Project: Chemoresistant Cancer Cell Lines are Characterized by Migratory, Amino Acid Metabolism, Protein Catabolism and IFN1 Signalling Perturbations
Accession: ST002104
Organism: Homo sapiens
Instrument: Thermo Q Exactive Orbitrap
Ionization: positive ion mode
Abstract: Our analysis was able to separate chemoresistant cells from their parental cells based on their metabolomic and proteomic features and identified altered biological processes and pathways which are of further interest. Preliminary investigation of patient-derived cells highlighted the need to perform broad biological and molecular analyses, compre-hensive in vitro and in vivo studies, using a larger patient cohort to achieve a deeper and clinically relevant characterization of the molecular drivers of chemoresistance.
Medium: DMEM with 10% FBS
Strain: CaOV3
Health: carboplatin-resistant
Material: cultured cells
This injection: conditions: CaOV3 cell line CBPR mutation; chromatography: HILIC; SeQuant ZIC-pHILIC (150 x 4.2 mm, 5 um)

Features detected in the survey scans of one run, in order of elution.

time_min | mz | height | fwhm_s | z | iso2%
11.32 | 112.0871 | 2.5e6 | 65 | - | -
11.32 | 130.0651 | 2.1e6 | 13 | - | -
11.32 | 355.0250 | 2.0e6 | 16 | - | -
11.32 | 144.9940 | 1.7e6 | 38 | - | -
11.32 | 117.0572 | 1.6e6 | 15 | - | -
11.32 | 128.0708 | 1.3e6 | 37 | - | -
11.32 | 212.1162 | 9.3e5 | 46 | - | -
11.34 | 415.7767 | 4.7e6 | 62 | - | -
11.34 | 146.0602 | 4.4e6 | 17 | - | -
11.34 | 411.7802 | 4.2e6 | 61 | - | -
11.34 | 118.0653 | 3.9e6 | 16 | - | -
11.34 | 289.0536 | 3.6e6 | 15 | - | -
11.34 | 416.1849 | 3.6e6 | 14 | 1 | -
11.34 | 159.0918 | 3.5e6 | 17 | - | -
11.34 | 194.1178 | 2.5e6 | 52 | - | -
11.34 | 132.0810 | 2.3e6 | 16 | - | -
11.34 | 308.0457 | 2.2e6 | 15 | - | -
11.34 | 170.0602 | 1.9e6 | 12 | - | -
11.34 | 328.8420 | 1.9e6 | 66 | - | -
11.34 | 143.0731 | 1.4e6 | 13 | - | -
11.34 | 217.1248 | 1.4e6 | 14 | - | -
11.34 | 191.0552 | 1.0e6 | 19 | - | -
11.34 | 186.1491 | 9.6e5 | 16 | - | -
11.35 | 200.1047 | 4.1e6 | 16 | - | -
11.35 | 341.7641 | 1.3e6 | 35 | - | -
11.35 | 417.0255 | 1.2e6 | 15 | - | -
11.37 | 195.1347 | 2.3e6 | 15 | - | -
11.37 | 271.0429 | 2.1e6 | 15 | - | -
11.37 | 1069.5437 | 1.3e6 | 18 | - | -
11.37 | 173.1367 | 1.0e6 | 18 | - | -
11.38 | 228.0828 | 1.6e6 | 16 | - | -
11.38 | 310.0439 | 1.1e6 | 13 | - | -
11.38 | 144.0657 | 1.0e6 | 16 | - | -
11.38 | 196.8846 | 9.1e5 | 59 | - | -
11.40 | 186.0763 | 3.2e6 | 15 | - | -
11.40 | 426.1870 | 1.5e6 | 11 | - | -
11.40 | 144.9667 | 9.5e5 | 22 | - | -
11.40 | 276.1958 | 9.2e5 | 49 | - | -
11.41 | 145.0013 | 1.1e6 | 26 | - | -
11.41 | 855.9382 | 8.8e5 | 15 | - | -
11.43 | 224.1282 | 3.4e6 | 53 | - | -
11.44 | 168.0656 | 2.7e6 | 18 | - | -
11.44 | 378.1327 | 9.2e5 | 17 | - | -
11.44 | 705.3206 | 8.7e5 | 18 | - | -
11.46 | 224.1130 | 2.9e6 | 14 | - | -
11.46 | 246.0949 | 2.7e6 | 14 | - | -
11.46 | 104.0708 | 1.6e6 | 37 | - | -
11.46 | 227.1140 | 1.5e6 | 17 | - | -
11.46 | 175.0715 | 1.2e6 | 15 | - | -
11.46 | 455.1667 | 8.8e5 | 16 | - | -
11.47 | 203.1392 | 3.6e6 | 21 | - | -
11.47 | 194.0483 | 1.6e6 | 28 | - | -
11.47 | 134.0813 | 1.1e6 | 12 | - | -
11.49 | 194.8859 | 3.4e6 | 68 | - | -
11.49 | 141.1137 | 1.5e6 | 61 | - | -
11.50 | 325.8489 | 1.8e6 | 40 | - | -
11.50 | 323.8505 | 1.4e6 | 58 | - | -
11.50 | 132.9648 | 1.4e6 | 38 | - | -
11.50 | 950.7081 | 1.2e6 | 5 | - | -
11.55 | 156.0772 | 2.1e6 | 26 | - | -
11.55 | 416.1597 | 1.3e6 | 16 | - | -
11.58 | 1069.9223 | 1.1e6 | 5 | - | -
11.58 | 951.0413 | 1.1e6 | 5 | - | -
11.58 | 366.0961 | 1.0e6 | 12 | - | -
11.58 | 210.8990 | 8.6e5 | 21 | - | -
11.59 | 119.0163 | 2.3e6 | 14 | - | -
11.59 | 362.2414 | 1.7e6 | 29 | - | -
11.59 | 162.1127 | 1.2e6 | 17 | - | -
11.61 | 173.0422 | 2.4e6 | 26 | - | -
11.64 | 136.0428 | 1.3e6 | 11 | - | -
11.67 | 464.3345 | 1.1e6 | 32 | - | -
11.69 | 275.0907 | 2.7e6 | 10 | - | -
11.70 | 270.1353 | 1.8e6 | 9 | - | -
11.73 | 276.1442 | 3.3e6 | 36 | - | -
11.73 | 170.0800 | 1.2e6 | 15 | - | -
11.73 | 107.9670 | 9.1e5 | 8 | - | -
11.73 | 274.0944 | 8.7e5 | 10 | - | -
11.78 | 380.1348 | 1.6e6 | 28 | - | -
11.78 | 362.7429 | 8.9e5 | 31 | - | -
11.79 | 187.1079 | 2.0e6 | 17 | - | -
11.79 | 144.1022 | 1.3e6 | 15 | - | -
11.81 | 152.9486 | 1.1e6 | 26 | - | -
11.82 | 402.1172 | 2.7e6 | 27 | 1 | -
11.84 | 249.1574 | 4.8e6 | 29 | 1 | -
11.84 | 267.0589 | 3.1e6 | 14 | - | -
11.84 | 273.0408 | 3.0e6 | 13 | - | -
11.84 | 716.9039 | 2.0e6 | 27 | - | -
11.84 | 144.9941 | 1.2e6 | 12 | - | -
11.84 | 101.0599 | 9.8e5 | 34 | - | -
11.85 | 192.0745 | 1.3e6 | 18 | - | -
11.87 | 738.8870 | 9.4e5 | 22 | - | -
11.88 | 738.9608 | 2.0e6 | 19 | - | -
11.88 | 217.0684 | 1.4e6 | 18 | - | -
11.88 | 275.0387 | 1.3e6 | 13 | - | -
11.90 | 464.9590 | 4.6e6 | 29 | - | -
11.90 | 129.0548 | 4.1e6 | 27 | - | -
11.90 | 147.0653 | 3.4e6 | 30 | - | -
11.90 | 124.0871 | 3.2e6 | 16 | - | -
11.90 | 363.9716 | 8.7e5 | 14 | - | -
11.91 | 486.9406 | 2.8e6 | 23 | - | -
